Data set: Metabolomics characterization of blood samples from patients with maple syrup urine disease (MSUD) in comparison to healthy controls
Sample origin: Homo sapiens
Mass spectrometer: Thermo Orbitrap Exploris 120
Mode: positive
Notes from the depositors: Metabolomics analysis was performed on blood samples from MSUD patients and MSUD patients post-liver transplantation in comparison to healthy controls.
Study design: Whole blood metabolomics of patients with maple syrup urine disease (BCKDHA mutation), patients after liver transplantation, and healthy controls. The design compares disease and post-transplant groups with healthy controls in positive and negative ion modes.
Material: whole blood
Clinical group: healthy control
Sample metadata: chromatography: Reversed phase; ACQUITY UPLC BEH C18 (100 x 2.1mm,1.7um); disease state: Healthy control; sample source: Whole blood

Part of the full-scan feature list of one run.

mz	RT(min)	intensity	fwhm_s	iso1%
578.9253	1.02	1.3e5	7	-
360.9045	1.02	1.2e5	5	-
195.9935	1.02	1.1e5	8	-
98.5122	1.02	1.1e6	5	-
213.1234	1.02	7.7e5	5	-
70.0125	1.02	6.9e5	6	-
118.1228	1.02	2.0e5	3	-
159.9692	1.02	4.1e5	11	-
530.1286	1.02	3.3e5	2	27
527.0836	1.02	2.7e5	2	-
448.0405	1.03	2.9e5	3	-
204.0631	1.03	2.5e5	2	-
522.0774	1.03	2.3e5	2	-
473.1768	1.03	1.5e5	3	-
123.0442	1.03	1.3e6	3	7
68.1292	1.03	9.3e5	1	-
186.9809	1.03	3.3e5	12	-
119.0493	1.04	8.3e5	3	-
200.1281	1.04	5.2e5	3	-
363.1551	1.04	3.4e5	3	-
102.0341	1.04	2.2e5	10	-
171.9930	1.04	1.7e5	6	-
83.0373	1.04	1.4e5	2	-
335.5421	1.04	4.5e5	1	37
137.0791	1.04	4.0e5	3	-
635.1421	1.04	3.5e5	8	-
167.0128	1.04	1.5e5	9	-
338.6427	1.04	1.5e5	3	-
177.0323	1.04	1.3e5	2	-
331.0538	1.05	9.9e5	19	-
334.0431	1.05	8.2e5	7	23
125.9864	1.05	5.9e5	26	-
374.2398	1.05	4.1e5	3	-
879.1192	1.05	3.2e5	6	-
454.8162	1.05	2.0e5	3	-
153.2905	1.05	1.9e5	1	-
309.0879	1.05	1.8e5	2	-
364.1585	1.05	1.4e5	1	-
126.9721	1.05	1.3e5	6	-
115.9643	1.05	1.2e5	2	-
